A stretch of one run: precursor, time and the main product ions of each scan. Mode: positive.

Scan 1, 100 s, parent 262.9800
s, over 30%: 132.1090,245.2209 | m, 10 to 30%: 105.0272 | w, up to 10%: 181.0738,203.0789,235.1934,205.0536,178.2221,135.1592,191.1111

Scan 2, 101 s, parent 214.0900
s, over 30%: 197.1559,172.1991,156.9613,173.0744,156.0079,153.8380 | m, 10 to 30%: 155.1359,169.9715,125.0945,60.0307

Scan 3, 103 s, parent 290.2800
s, over 30%: 273.1101 | m, 10 to 30%: 227.1370,128.8718 | w, up to 10%: 245.2274,205.8801,267.0379,191.0049,255.1394,231.1323,205.0465

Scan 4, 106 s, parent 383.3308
s, over 30%: 383.3365,365.4208 | m, 10 to 30%: 285.2975,175.1466,322.9022 | w, up to 10%: 157.1825,366.4004,355.3113,271.2948,239.1848

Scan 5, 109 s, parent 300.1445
s, over 30%: 283.2376,264.2198 | m, 10 to 30%: 170.2190,259.1802,256.1570,241.0007,240.1424,168.2202,187.2258,199.1244

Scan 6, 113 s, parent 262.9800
s, over 30%: 132.0543,104.9633,245.2887 | m, 10 to 30%: 203.1334,181.0453,205.1777,121.0556 | w, up to 10%: 221.2341,165.0985,191.1981

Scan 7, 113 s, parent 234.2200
s, over 30%: 234.2216 | m, 10 to 30%: 128.9535

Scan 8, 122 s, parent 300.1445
s, over 30%: 282.2135,283.1324,240.1401 | m, 10 to 30%: 276.9487,241.1081,256.1589,268.2041,160.0914,259.1221,242.2553

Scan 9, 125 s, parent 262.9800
s, over 30%: 132.1225,245.2460 | m, 10 to 30%: 105.0315,181.0273,165.0442,219.1249 | w, up to 10%: 191.1288,217.2074,235.0898,203.2376

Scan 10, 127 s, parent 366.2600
s, over 30%: 349.3373,331.3227,348.3248 | m, 10 to 30%: 279.2082,307.2804,281.0418,278.2217,306.1833,285.1254,308.7219

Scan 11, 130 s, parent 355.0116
s, over 30%: 309.0994,337.0184,295.0233,293.0681 | m, 10 to 30%: 247.1786,229.2281,311.0793,239.0942,255.1919 | w, up to 10%: 263.3266

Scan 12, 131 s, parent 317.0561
s, over 30%: 299.0975,271.1719,289.1793,256.9580 | w, up to 10%: 272.2853,255.1488,59.0493,300.1837,273.1211,275.1031

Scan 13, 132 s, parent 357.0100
s, over 30%: 357.0085 | m, 10 to 30%: 296.9871,311.0028,247.0927 | w, up to 10%: 267.0134,143.0816,252.9973,338.9975,295.0089,313.0177

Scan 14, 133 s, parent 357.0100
s, over 30%: 310.9761,177.0736,297.0601,339.1480,348.2552,295.0398 | m, 10 to 30%: 299.0443,325.1576,265.2935,203.0982

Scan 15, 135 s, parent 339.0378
s, over 30%: 281.1631,311.0647,321.2667 | m, 10 to 30%: 279.2451,307.2371 | w, up to 10%: 300.9725,322.2662,303.3339,294.3690,312.1439

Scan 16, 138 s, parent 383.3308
s, over 30%: 365.2592 | m, 10 to 30%: 347.0155,285.0360,366.3376,325.2340,247.2341,346.0664,338.9979 | w, up to 10%: 340.0900,355.3011

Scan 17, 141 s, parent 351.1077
s, over 30%: 333.3185,211.1621,332.3877,210.1152 | m, 10 to 30%: 305.3283,149.1808,307.0452,164.0773,291.1500,319.1380

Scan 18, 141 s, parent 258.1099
s, over 30%: 104.1068,258.1124 | w, up to 10%: 184.0734,124.9999

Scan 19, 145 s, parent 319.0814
s, over 30%: 256.0968,302.1023,284.0925 | m, 10 to 30%: 130.0652,188.0702,110.0645,260.0919,272.1751,163.1170,274.1065

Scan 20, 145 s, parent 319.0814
s, over 30%: 302.1169,301.2238 | w, up to 10%: 272.1872,273.1978,202.1256,260.1565,282.9925,291.2884,259.2819,133.1643

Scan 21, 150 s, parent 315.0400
s, over 30%: 282.9997 | m, 10 to 30%: 297.1638 | w, up to 10%: 219.1077,287.0585,255.1016,298.2222

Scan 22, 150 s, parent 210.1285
s, over 30%: 192.0959,193.1021 | m, 10 to 30%: 191.0896,150.0851 | w, up to 10%: 146.0191,151.0917,149.0791,151.1229,163.1172,164.1226

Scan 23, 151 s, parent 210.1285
s, over 30%: 192.0732,193.0790 | m, 10 to 30%: 191.0451

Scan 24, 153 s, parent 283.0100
s, over 30%: 133.0210,177.0898,89.0430 | m, 10 to 30%: 265.2386,195.0852,239.1591,221.0552 | w, up to 10%: 196.0673,150.1378,255.1188

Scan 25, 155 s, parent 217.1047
s, over 30%: 157.9523,155.1208,119.0965,184.9964,63.0851,129.0790,157.1933 | m, 10 to 30%: 83.0987,143.0567,125.0332

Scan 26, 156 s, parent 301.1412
s, over 30%: 301.1446 | m, 10 to 30%: 255.1130 | w, up to 10%: 283.1081,241.0976,245.0786,128.9531,272.1489,219.0974

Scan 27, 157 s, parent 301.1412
s, over 30%: 283.1629,255.1607,257.1393,284.1815 | m, 10 to 30%: 219.1245 | w, up to 10%: 269.1122,245.0651,241.1428,212.9008,185.1084

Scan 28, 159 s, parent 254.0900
s, over 30%: 187.0419,172.0962,236.2299,173.0036,194.2340,195.1691 | m, 10 to 30%: 237.1879,207.1407,198.2050,210.2064

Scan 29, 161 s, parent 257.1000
s, over 30%: 211.2193,159.0839,239.2220,117.0927 | m, 10 to 30%: 225.1023,215.1633,174.9689,140.0204 | w, up to 10%: 183.1734,155.0379

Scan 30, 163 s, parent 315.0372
s, over 30%: 282.9306,297.1794 | m, 10 to 30%: 287.1551 | w, up to 10%: 255.1363,233.0633,298.1985,270.2158,187.0433,217.1941,219.1606

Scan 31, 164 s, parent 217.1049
s, over 30%: 199.0817,173.0655,185.1886,151.9839,147.1114,189.1905,158.0713,200.1292 | m, 10 to 30%: 121.0746,177.0839

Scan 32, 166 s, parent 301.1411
s, over 30%: 301.1440 | m, 10 to 30%: 255.1132 | w, up to 10%: 128.9535,245.0786,241.1452,283.1084,256.1174,241.0958,272.1454,136.9492

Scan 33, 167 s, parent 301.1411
s, over 30%: 283.1356,284.1809,255.0968,241.1740 | m, 10 to 30%: 242.1619,257.1293,269.0491,219.0852 | w, up to 10%: 216.0549,273.3431

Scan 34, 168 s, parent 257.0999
s, over 30%: 159.0550 | m, 10 to 30%: 239.2163 | w, up to 10%: 117.1429,143.1198,240.2386,229.2372,197.2466,213.1836,238.2054,227.1524

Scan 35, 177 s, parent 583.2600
s, over 30%: 297.1143,299.1008 | m, 10 to 30%: 296.1861,565.3074,566.3170 | w, up to 10%: 539.2844,298.0966,295.0730,567.3189,540.2962

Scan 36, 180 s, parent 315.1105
s, over 30%: 255.1211,256.2308,297.0932,283.1739 | w, up to 10%: 153.1909,298.1536,287.1968,242.2491

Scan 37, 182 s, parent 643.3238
s, over 30%: 299.1389 | m, 10 to 30%: 570.1626,625.1948 | w, up to 10%: 599.1974,241.0495,423.8828,122.9574,635.7620,536.8978,139.0493

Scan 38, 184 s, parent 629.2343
s, over 30%: 331.0649,343.0399 | m, 10 to 30%: 629.2373 | w, up to 10%: 332.1054

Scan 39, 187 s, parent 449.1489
s, over 30%: 393.0863,337.0238 | m, 10 to 30%: 449.1494,367.0807,260.9923 | w, up to 10%: 251.1022

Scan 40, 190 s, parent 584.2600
s, over 30%: 299.0760,286.0396,567.2169 | m, 10 to 30%: 298.0691,511.2803,540.2307,525.2964,300.0688,297.1181,569.2429

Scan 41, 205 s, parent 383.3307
s, over 30%: 365.2605 | m, 10 to 30%: 366.3391,157.0713,247.2112 | w, up to 10%: 325.1151,163.0886,271.2114,285.2971,323.0849,253.2474

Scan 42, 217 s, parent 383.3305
s, over 30%: 365.2614 | m, 10 to 30%: 323.0496,163.1492,347.1716,253.1760,271.2542,247.2360,175.1319 | w, up to 10%: 366.3355,239.2772

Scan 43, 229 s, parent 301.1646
s, over 30%: 255.1124,240.2319,240.9017,180.8952,204.9359 | m, 10 to 30%: 128.9530,245.0793,276.1048,106.0667,157.9114

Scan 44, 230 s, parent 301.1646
s, over 30%: 283.1296,284.0926,241.0393 | m, 10 to 30%: 240.1960,255.2328,257.1456,238.0905,259.2051 | w, up to 10%: 199.0915,258.0536

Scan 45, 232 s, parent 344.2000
s, over 30%: 104.9920,262.8980,262.9814,280.9084,284.1944,128.9538,285.2004 | m, 10 to 30%: 144.1028,163.1488 | w, up to 10%: 102.0905

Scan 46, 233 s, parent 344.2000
s, over 30%: 285.1959,284.3302,263.0352,327.2388,286.1955,326.3125 | m, 10 to 30%: 85.0963,287.1526,102.1137,283.2345

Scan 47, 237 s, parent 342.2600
s, over 30%: 283.1215 | m, 10 to 30%: 85.0550,181.0804

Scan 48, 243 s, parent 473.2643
s, over 30%: 437.1606,455.3246,413.0554,417.2046,415.1621 | m, 10 to 30%: 454.6599,429.4215,409.2430,391.0614,357.1198

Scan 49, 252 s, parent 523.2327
s, over 30%: 465.1590,504.5454,505.4613 | m, 10 to 30%: 463.0465 | w, up to 10%: 487.1654,496.9492,365.3236,405.1071,406.8092,464.1055

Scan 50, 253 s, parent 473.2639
s, over 30%: 455.3555,417.2864,415.0688,413.2845,437.2136 | m, 10 to 30%: 388.7312,409.2317 | w, up to 10%: 357.3816,391.1936,329.1440

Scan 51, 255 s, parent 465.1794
s, over 30%: 409.1400,433.1889,387.2046 | w, up to 10%: 331.1750,447.3601,377.1149

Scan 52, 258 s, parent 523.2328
s, over 30%: 465.1183 | m, 10 to 30%: 504.3945,505.4479 | w, up to 10%: 463.1487,407.0676,465.8519,335.1402,425.3111,344.9824,487.3204

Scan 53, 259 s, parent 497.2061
s, over 30%: 419.1634,465.1255,401.1634 | m, 10 to 30%: 479.1705,447.1471,197.0024 | w, up to 10%: 441.1783,440.1477,301.1733,409.1173

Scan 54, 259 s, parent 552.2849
s, over 30%: 433.1537,465.1797,387.1925,409.1176,331.1307,377.0916 | w, up to 10%: 369.1812,245.0924,353.0514,390.2885

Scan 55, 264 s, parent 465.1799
s, over 30%: 433.1275,409.1003,387.1809 | w, up to 10%: 331.1281,408.2412,377.0783

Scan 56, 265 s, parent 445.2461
s, over 30%: 427.2925,428.9857,409.3074 | m, 10 to 30%: 385.2094,362.9719,387.1884,399.3996 | w, up to 10%: 331.3235,333.1781,341.1662

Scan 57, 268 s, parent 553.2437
s, over 30%: 466.1920,465.1367,495.1353 | w, up to 10%: 535.2963,534.4800

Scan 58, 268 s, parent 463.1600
s, over 30%: 407.1017 | m, 10 to 30%: 463.1648,351.0393,275.0082

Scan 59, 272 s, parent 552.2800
s, over 30%: 465.1794,433.1541,387.1924 | m, 10 to 30%: 331.1303,409.1155,377.0941 | w, up to 10%: 407.8832,369.2339,444.9050,537.1136

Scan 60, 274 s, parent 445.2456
s, over 30%: 427.3465,380.7857,428.4884 | m, 10 to 30%: 429.2698,315.2595,363.0430,409.3026,361.0514,399.2886 | w, up to 10%: 255.2602

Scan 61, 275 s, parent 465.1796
s, over 30%: 433.1321,387.1625,409.1047 | w, up to 10%: 331.1053,447.3148,386.4713,377.0703

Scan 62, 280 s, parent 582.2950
s, over 30%: 495.1906,439.1280 | m, 10 to 30%: 369.1821,195.0417 | w, up to 10%: 313.1206,181.0261,283.1099,465.8492

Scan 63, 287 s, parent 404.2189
s, over 30%: 164.9210,346.1762,128.9533,349.0613,104.9916,386.3160,211.2347 | m, 10 to 30%: 271.0615,140.1419,232.0813

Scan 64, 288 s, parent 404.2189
s, over 30%: 386.3134,346.1125,387.2263,347.0926,345.0384,321.8034 | m, 10 to 30%: 318.6831,369.2664,344.0165,368.1915

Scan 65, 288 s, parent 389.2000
s, over 30%: 333.1358 | m, 10 to 30%: 389.1989,332.1342 | w, up to 10%: 277.0725,175.0156,231.0793,276.0736

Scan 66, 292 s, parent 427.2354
s, over 30%: 409.2306,344.9558,368.9749,269.1788 | m, 10 to 30%: 367.2444,410.2490,342.9952,385.1150,391.0437,399.2686

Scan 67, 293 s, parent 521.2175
s, over 30%: 502.5270,503.4793 | m, 10 to 30%: 264.2376,347.3713 | w, up to 10%: 265.2538,280.3280,504.3961,485.2987,463.1656,279.2691

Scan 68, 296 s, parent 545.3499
s, over 30%: 527.2555,545.3505,485.0550,513.4578,423.3466,487.1949,501.1791,460.9832 | m, 10 to 30%: 462.9487,486.0655

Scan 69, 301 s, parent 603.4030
s, over 30%: 586.4557,545.3560 | m, 10 to 30%: 585.4195 | w, up to 10%: 460.3376

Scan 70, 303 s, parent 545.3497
s, over 30%: 96.0807,377.1960,395.2103,128.9542,97.0842,371.1628 | m, 10 to 30%: 224.2717,218.1731,540.3373,166.2145

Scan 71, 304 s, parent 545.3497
s, over 30%: 527.3286,485.0168,462.9519,487.0180,526.4653 | m, 10 to 30%: 377.1479,486.1049,513.2479,489.1063,461.1185

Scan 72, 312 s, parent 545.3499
s, over 30%: 527.3053,513.3624,485.1617,526.5790 | m, 10 to 30%: 423.4312,375.1507,487.0524,377.1672,486.1689,501.1707

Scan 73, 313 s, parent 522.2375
s, over 30%: 503.5087,449.2168,504.4990,347.2834,348.2931 | m, 10 to 30%: 505.3374,279.2629,265.2747 | w, up to 10%: 466.2303,280.1835

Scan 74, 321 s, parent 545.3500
s, over 30%: 527.1507,463.0331,487.1302,460.3729,477.9752,416.0538,528.0546,458.1945,513.2780,486.3186

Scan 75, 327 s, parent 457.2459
s, over 30%: 439.3776,399.2639 | m, 10 to 30%: 397.0851,421.3004,413.2745,398.1519 | w, up to 10%: 440.3976,372.9690,372.0652,341.3220

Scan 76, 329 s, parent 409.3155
s, over 30%: 283.1664,215.1777,259.2110,133.0211,177.0884 | m, 10 to 30%: 89.0518,321.2652,365.2641,221.1297,391.3270

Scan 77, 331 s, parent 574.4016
s, over 30%: 375.1715,431.2345 | m, 10 to 30%: 487.2963 | w, up to 10%: 410.8495,278.9917,515.1342,128.8884,516.9963,465.7576,389.7728

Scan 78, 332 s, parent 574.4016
s, over 30%: 487.3072,556.4063,431.2133 | m, 10 to 30%: 557.4714,574.4028,493.0313,515.2313,516.2984,514.0521,492.2457

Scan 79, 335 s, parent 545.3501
s, over 30%: 527.4295,487.2731 | m, 10 to 30%: 485.0240,184.1368,463.1099,513.5384,483.4570,501.1231,461.0253,518.8147

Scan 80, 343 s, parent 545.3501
s, over 30%: 527.3596,484.9864,462.3332,500.9403,528.1755,487.3351 | m, 10 to 30%: 463.2435,519.0596,491.2975,515.5255

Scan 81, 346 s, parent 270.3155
s, over 30%: 270.3178,252.2457 | m, 10 to 30%: 234.2684,253.2902 | w, up to 10%: 127.1364,183.2124,150.1056,109.1102,165.1878,198.2188

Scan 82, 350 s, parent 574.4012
s, over 30%: 487.3040 | m, 10 to 30%: 431.2914,556.5213,557.4984 | w, up to 10%: 555.4340,493.2427,516.5382,489.2470,514.2179,542.3973

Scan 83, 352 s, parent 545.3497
s, over 30%: 527.3875 | m, 10 to 30%: 485.2405,185.2259,460.4639,526.7476,184.1920,449.4232,486.2813 | w, up to 10%: 528.0880,356.9639

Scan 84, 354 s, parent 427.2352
s, over 30%: 409.4041,345.1614,269.2220,410.4371,408.6930 | m, 10 to 30%: 369.2008,315.3013,367.3747,391.2420,381.1530

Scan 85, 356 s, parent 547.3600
s, over 30%: 455.1860,128.9539,528.5146,371.1610,262.2534 | m, 10 to 30%: 456.3824,532.5448,99.0404,449.7135,432.0399

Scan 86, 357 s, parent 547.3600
s, over 30%: 547.3625,529.4388,530.4171,528.5368,538.5164 | m, 10 to 30%: 487.2019,489.3049,455.2386,511.4221,488.2934

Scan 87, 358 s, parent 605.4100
s, over 30%: 586.5920,128.9537,523.2730,309.2433,265.2657,414.8669,118.1223,547.2362,164.9209,95.0852

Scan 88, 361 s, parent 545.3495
s, over 30%: 527.3344,526.4103 | m, 10 to 30%: 484.1950,429.4562,184.1343,509.4383,501.2075 | w, up to 10%: 525.4354,524.2586,485.4888

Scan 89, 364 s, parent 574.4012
s, over 30%: 487.2101,431.1610 | w, up to 10%: 556.3779,555.4464,557.3233,514.2667,452.4734

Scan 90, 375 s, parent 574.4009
s, over 30%: 487.3675 | m, 10 to 30%: 431.2534,516.2753,556.4406 | w, up to 10%: 557.3836,574.3982,517.1300,492.4152,514.3445,375.3708

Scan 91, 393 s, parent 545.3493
s, over 30%: 184.0609,527.3627,526.3942 | m, 10 to 30%: 185.0502

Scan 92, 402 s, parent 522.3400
s, over 30%: 504.3038,184.0214,185.0199 | m, 10 to 30%: 503.3409,186.0185 | w, up to 10%: 502.3791

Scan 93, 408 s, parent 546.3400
s, over 30%: 184.0732,104.1068,185.0769 | m, 10 to 30%: 186.0777,546.3460,105.1101,528.3356

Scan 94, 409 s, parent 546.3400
s, over 30%: 528.3024,527.3493,184.0331 | m, 10 to 30%: 185.0039 | w, up to 10%: 529.2991,526.3561,186.0093

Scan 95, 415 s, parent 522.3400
s, over 30%: 184.0733,104.1068,185.0770 | m, 10 to 30%: 186.0778,105.1101,522.3463 | w, up to 10%: 504.3356

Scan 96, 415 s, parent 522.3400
s, over 30%: 504.3843 | m, 10 to 30%: 503.3911,184.0689 | w, up to 10%: 185.0898,186.0873,502.4890

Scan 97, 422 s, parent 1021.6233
s, over 30%: 522.2566,461.2039 | m, 10 to 30%: 167.9794 | w, up to 10%: 755.9228,104.1074,550.9185,223.8790,337.9283,115.9784,464.3025

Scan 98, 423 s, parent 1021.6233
s, over 30%: 960.4887,522.2274 | m, 10 to 30%: 543.3215,961.6028,461.1881,544.2946,542.3676 | w, up to 10%: 520.3729,523.2993,502.3401

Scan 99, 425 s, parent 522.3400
s, over 30%: 184.0732,461.2038,104.1068,185.0769 | m, 10 to 30%: 186.0777,522.3448,167.9797,105.1101,504.3367 | w, up to 10%: 458.4071

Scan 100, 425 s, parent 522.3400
s, over 30%: 504.3855,461.2154 | m, 10 to 30%: 184.0636,503.6854 | w, up to 10%: 486.4164,185.0733,186.0862,502.3668,458.4244,485.4799

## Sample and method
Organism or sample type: Homo sapiens
Instrument: LTQ Velos ETD
Clinical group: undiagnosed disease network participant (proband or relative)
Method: LC-MS/MS lipidomics positive mode
Material: blood plasma
Study: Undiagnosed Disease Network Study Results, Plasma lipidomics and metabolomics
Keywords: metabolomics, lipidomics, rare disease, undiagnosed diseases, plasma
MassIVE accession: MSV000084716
